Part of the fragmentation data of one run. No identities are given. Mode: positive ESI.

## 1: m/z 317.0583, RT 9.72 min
{153.0180 169; 228.0437 59; 229.0485 93; 273.0369 64; 274.0432 228; 275.0442 47; 285.0391 131; 286.0693 58; 302.0428 999; 303.0468 114}

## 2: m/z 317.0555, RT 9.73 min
{153.0181 165; 229.0586 93; 246.0466 70; 257.0454 82; 274.0484 103; 275.0399 82; 285.0378 186; 286.0425 79; 302.0415 999; 303.0436 182}

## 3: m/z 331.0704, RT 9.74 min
{107.0476 146; 149.0238 491; 153.0191 999; 167.0297 107; 215.0703 790; 216.0749 89; 243.0628 767; 244.0625 120; 271.0596 277; 289.0730 89}

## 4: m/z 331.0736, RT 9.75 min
{107.0502 278; 149.0242 468; 153.0188 999; 154.0198 82; 215.0693 799; 216.0833 109; 243.0654 846; 244.0687 152; 244.1042 100; 271.0618 257}

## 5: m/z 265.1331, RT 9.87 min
{93.0696 517; 95.0860 520; 97.0296 597; 105.0702 788; 107.0859 509; 111.0453 396; 119.0873 828; 135.0798 524; 147.0805 999; 199.1122 466}

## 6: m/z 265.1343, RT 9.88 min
{91.0532 415; 93.0689 860; 95.0839 623; 97.0293 474; 105.0697 821; 107.0859 679; 119.0845 788; 143.0838 476; 147.0812 999; 199.1099 435}

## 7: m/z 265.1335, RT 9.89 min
{93.0706 712; 97.0268 665; 105.0688 678; 107.0844 841; 111.0433 382; 119.0846 999; 147.0797 853; 148.0822 387; 187.1110 530; 199.1113 503}

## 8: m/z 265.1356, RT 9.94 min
{79.0521 366; 93.0697 648; 105.0692 999; 107.0844 452; 111.0437 491; 119.0848 815; 135.0775 339; 147.0819 561; 187.1109 315; 199.1138 331}

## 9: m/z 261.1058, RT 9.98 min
{97.0289 425; 105.0695 858; 107.0860 644; 111.0449 368; 119.0849 892; 135.0817 434; 147.0812 999; 151.0728 273; 171.1177 476; 199.1123 637}

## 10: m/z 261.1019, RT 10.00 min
{91.0545 454; 105.0692 964; 107.0857 448; 111.0423 387; 119.0853 672; 133.0641 379; 135.0806 496; 147.0794 999; 171.1176 339; 199.1098 558}

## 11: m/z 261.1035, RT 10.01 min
{91.0532 352; 97.0287 528; 105.0701 999; 107.0843 425; 119.0865 874; 133.0677 470; 135.0792 548; 147.0807 818; 171.1152 426; 199.1097 595}

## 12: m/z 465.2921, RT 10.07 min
{81.0701 469; 95.0866 435; 109.1025 398; 133.1000 601; 135.1153 392; 147.1174 435; 177.0921 346; 187.1489 479; 215.1432 956; 233.1552 999}

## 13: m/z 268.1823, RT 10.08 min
{81.0692 999; 95.0852 627; 105.0686 537; 107.0851 604; 109.1002 660; 133.1011 469; 135.1157 710; 145.1001 612; 173.0955 631; 215.1428 629}

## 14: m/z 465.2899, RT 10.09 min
{95.0852 286; 107.0838 305; 109.1008 329; 133.1003 642; 147.1156 364; 151.0760 319; 177.0914 311; 187.1457 278; 215.1413 774; 233.1528 999}

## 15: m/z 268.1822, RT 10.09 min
{81.0692 999; 93.0692 545; 95.0858 510; 105.0709 550; 107.0849 547; 109.1003 644; 123.0795 499; 135.1151 655; 173.0969 578; 215.1437 515}

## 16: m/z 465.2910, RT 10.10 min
{95.0862 321; 107.0846 215; 109.1012 335; 133.1017 448; 135.1165 281; 147.1188 248; 177.0901 452; 187.1483 452; 215.1428 789; 233.1544 999}

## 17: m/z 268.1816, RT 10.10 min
{81.0689 999; 93.0702 342; 95.0858 342; 105.0700 321; 107.0868 325; 109.1000 496; 135.1164 506; 145.0997 360; 173.0950 502; 215.1423 378}

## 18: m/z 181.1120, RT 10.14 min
{79.0532 256; 91.0541 263; 93.0694 829; 95.0859 263; 105.0685 315; 107.0853 999; 119.0833 290; 121.0992 497; 135.1155 526; 163.1128 254}

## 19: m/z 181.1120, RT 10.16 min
{79.0535 349; 81.0690 353; 91.0544 354; 93.0691 999; 95.0849 464; 105.0700 296; 107.0847 837; 121.1013 685; 135.1176 665; 163.1124 246}

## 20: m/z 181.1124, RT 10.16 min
{79.0539 382; 91.0538 311; 93.0700 999; 95.0852 349; 105.0689 331; 107.0853 959; 121.0993 514; 135.1180 727; 145.0998 249; 163.1104 348}

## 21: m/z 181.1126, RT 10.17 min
{79.0540 329; 91.0546 218; 93.0690 999; 95.0848 370; 105.0690 318; 107.0852 870; 121.1012 461; 135.1158 695; 145.1014 204; 163.1116 234}

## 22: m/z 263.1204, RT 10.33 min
{97.0279 309; 105.0676 648; 107.0843 354; 119.0863 613; 123.0782 285; 133.0636 258; 143.0831 298; 147.0796 999; 171.1157 316; 199.1117 393}

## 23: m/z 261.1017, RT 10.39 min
{79.0541 210; 97.0279 222; 105.0690 999; 107.0853 511; 111.0427 425; 119.0825 558; 133.0641 428; 135.0777 758; 147.0794 741; 199.1070 353}

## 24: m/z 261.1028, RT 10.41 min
{81.0687 275; 91.0534 301; 105.0704 999; 107.0848 463; 119.0855 253; 133.0657 295; 135.0796 710; 143.0843 245; 147.0780 330; 199.1117 283}

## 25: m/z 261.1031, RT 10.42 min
{79.0534 213; 81.0705 273; 91.0539 282; 105.0697 999; 107.0833 515; 119.0846 292; 133.0672 258; 135.0810 711; 137.0583 186; 147.0798 294}

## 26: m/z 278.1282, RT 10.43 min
{79.0555 259; 105.0689 999; 107.0860 355; 119.0869 340; 133.0649 416; 135.0796 825; 137.0613 250; 147.0780 252; 215.0998 293; 243.1031 449}

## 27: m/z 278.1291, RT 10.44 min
{81.0706 279; 105.0697 999; 133.0628 497; 135.0800 905; 137.0582 693; 143.0863 345; 163.0733 385; 187.1114 376; 215.1053 510; 243.1018 555}

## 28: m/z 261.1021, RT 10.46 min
{81.0696 393; 91.0538 313; 105.0694 999; 107.0847 477; 119.0841 220; 123.0431 258; 133.0654 383; 135.0789 664; 137.0573 274; 147.0806 249}

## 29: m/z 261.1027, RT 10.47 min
{81.0694 200; 91.0522 261; 105.0695 999; 107.0839 500; 111.0427 181; 133.0644 285; 135.0800 541; 137.0589 273; 143.0836 190; 147.0795 230}

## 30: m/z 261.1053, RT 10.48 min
{91.0554 267; 105.0691 999; 107.0847 447; 119.0850 208; 133.0644 365; 135.0809 704; 137.0573 268; 147.0800 351; 171.1138 197; 228.0775 253}

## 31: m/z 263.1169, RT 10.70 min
{69.0329 999; 97.0275 308; 105.0701 510; 107.0871 176; 119.0843 456; 123.0788 216; 133.0610 310; 147.0818 440; 171.1194 258; 199.1082 204}

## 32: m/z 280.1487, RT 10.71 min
{69.0334 999; 105.0711 251; 107.0853 160; 111.0430 258; 119.0868 217; 133.0621 278; 135.0807 160; 147.0792 174; 199.1136 236; 217.1217 278}

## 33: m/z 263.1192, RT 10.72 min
{69.0334 999; 79.0531 199; 91.0534 201; 105.0699 640; 119.0858 344; 123.0793 243; 133.0634 469; 147.0821 450; 171.1146 234; 199.1107 241}

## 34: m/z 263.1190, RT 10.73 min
{69.0333 999; 97.0294 242; 105.0704 358; 119.0849 264; 123.0811 182; 133.0646 289; 147.0805 353; 171.1137 185; 199.1093 177; 217.1219 164}

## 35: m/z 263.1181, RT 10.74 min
{69.0332 999; 91.0538 230; 105.0701 482; 107.0843 194; 119.0863 347; 123.0787 326; 133.0632 369; 147.0819 334; 171.1157 210; 217.1235 210}

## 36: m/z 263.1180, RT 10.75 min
{69.0331 999; 93.0680 215; 97.0277 203; 105.0686 471; 107.0839 243; 119.0844 466; 123.0824 238; 133.0637 307; 147.0792 452; 199.1143 210}

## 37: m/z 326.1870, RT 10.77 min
{67.0529 35; 81.0662 38; 83.0477 478; 84.0511 49; 95.0501 39; 151.0754 56; 211.0956 30; 249.1481 999; 249.2322 46; 250.1465 175}

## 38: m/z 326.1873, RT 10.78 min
{67.0598 24; 83.0487 509; 91.0617 23; 95.0512 29; 121.1014 22; 151.0745 26; 165.0927 26; 249.1477 999; 249.2459 30; 250.1515 194}

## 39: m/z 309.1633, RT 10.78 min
{79.0526 55; 83.0490 999; 91.0533 64; 93.0674 90; 105.0681 77; 117.0691 58; 151.0803 50; 165.0928 62; 249.1466 870; 250.1541 125}

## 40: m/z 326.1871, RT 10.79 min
{83.0490 403; 84.0506 27; 93.0670 27; 249.1487 999; 250.1501 167; 251.1545 24}

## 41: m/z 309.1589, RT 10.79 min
{83.0493 999; 84.0545 67; 105.0721 38; 108.0877 35; 119.0905 45; 151.0765 103; 165.0889 45; 249.1477 833; 250.1511 149; 251.1646 49}

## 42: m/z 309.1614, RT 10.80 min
{83.0489 999; 84.0502 70; 105.0676 29; 111.0390 32; 119.0900 43; 121.0999 27; 137.1053 37; 147.0772 35; 249.1474 718; 250.1543 131}

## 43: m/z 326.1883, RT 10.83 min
{83.0485 412; 84.0502 24; 249.1479 999; 250.1518 141}

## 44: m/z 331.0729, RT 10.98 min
{104.8953 66; 139.0409 69; 168.0935 58; 189.0330 65; 231.1366 105; 287.0737 78; 300.0606 104; 315.0397 128; 316.0587 136; 331.0778 999}

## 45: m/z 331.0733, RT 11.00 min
{139.0392 629; 146.0380 207; 153.0174 213; 165.0475 190; 287.0563 354; 299.0529 430; 300.0593 289; 315.0450 999; 316.0557 625; 317.1211 184}

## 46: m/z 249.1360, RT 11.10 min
{83.0481 999; 84.0516 92; 91.0533 69; 93.0691 85; 105.0646 113; 115.0534 52; 131.0959 60; 147.0827 104}

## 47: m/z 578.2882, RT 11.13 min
{181.0670 57; 209.1174 683; 210.1187 95; 249.1463 85; 262.0767 68; 263.1043 55; 295.1163 999; 295.2198 106; 296.1246 232}

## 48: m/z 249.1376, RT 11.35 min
{67.0548 81; 79.0528 79; 83.0491 999; 91.0539 146; 93.0673 132; 95.0850 145; 111.0433 220; 119.0857 127; 147.0771 92; 147.1108 97}

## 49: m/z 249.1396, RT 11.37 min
{67.0532 130; 83.0488 999; 93.0687 159; 95.0457 108; 105.0691 140; 107.0854 100; 109.0649 133; 111.0421 352; 149.0940 104; 151.0715 137}

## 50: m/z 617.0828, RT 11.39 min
{263.1853 95; 273.0208 122; 287.0568 132; 302.0426 143; 303.0486 999; 315.0465 358; 316.0558 421; 317.0670 341; 327.0421 133; 599.0643 91}

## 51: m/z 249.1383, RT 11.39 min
{67.0546 92; 79.0523 86; 83.0490 999; 91.0563 67; 93.0704 60; 105.0676 95; 111.0443 177; 119.0843 181; 147.0861 68; 149.0932 70}

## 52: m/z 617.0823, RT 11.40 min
{273.0289 131; 287.0529 398; 302.0369 257; 303.0473 999; 315.0493 454; 316.0541 674; 317.0676 405; 317.0895 372; 318.0738 149; 599.0925 147}

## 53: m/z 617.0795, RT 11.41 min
{287.0528 343; 302.0453 295; 303.0465 999; 304.0525 175; 315.0498 504; 316.0587 460; 317.0632 809; 318.0675 106; 327.0363 108; 599.0884 141}

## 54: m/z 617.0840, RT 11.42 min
{287.0551 150; 302.0423 85; 303.0484 581; 303.1338 60; 304.0472 68; 315.0463 260; 316.0542 191; 317.0699 251; 318.0714 56; 617.0876 999}

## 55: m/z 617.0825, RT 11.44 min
{273.0338 36; 287.0571 57; 288.0609 49; 302.0408 99; 303.0469 353; 304.0392 45; 315.0465 221; 316.0541 234; 317.0623 215; 617.0907 999}

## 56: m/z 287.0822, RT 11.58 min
{107.0488 28; 119.0522 73; 123.0421 48; 131.0842 27; 147.0438 694; 148.0507 50; 165.0541 42; 167.0341 999; 168.0347 115; 189.0549 42}

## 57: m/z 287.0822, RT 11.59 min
{91.0533 20; 119.0501 72; 123.0438 48; 147.0432 571; 148.0479 55; 167.0334 999; 168.0364 80}

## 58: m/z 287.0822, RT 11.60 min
{91.0539 25; 119.0491 100; 123.0447 32; 147.0439 546; 148.0472 42; 167.0333 999; 168.0368 88}

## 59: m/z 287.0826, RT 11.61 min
{91.0546 22; 119.0496 103; 123.0430 25; 147.0440 537; 148.0476 45; 167.0331 999; 168.0361 83}

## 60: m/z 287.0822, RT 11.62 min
{91.0539 31; 119.0491 87; 123.0438 31; 147.0439 547; 148.0469 46; 167.0334 999; 168.0375 75}

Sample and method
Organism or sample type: Eremophila rostrata
Mass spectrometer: micrOTOF-Q II
Study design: Leaf extracts of 291 species and subspecies of the plant tribe Myoporeae, mainly Eremophila, were profiled by untargeted LC-MS/MS to build a molecular network of chemical diversity. Samples are grouped by phylogenetic clade, leaf traits, pollination, distribution and traditional use. Pooled QC samples are included.
Material: leaf extract
Setting: eremean
Phylogenetic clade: ag
Dataset: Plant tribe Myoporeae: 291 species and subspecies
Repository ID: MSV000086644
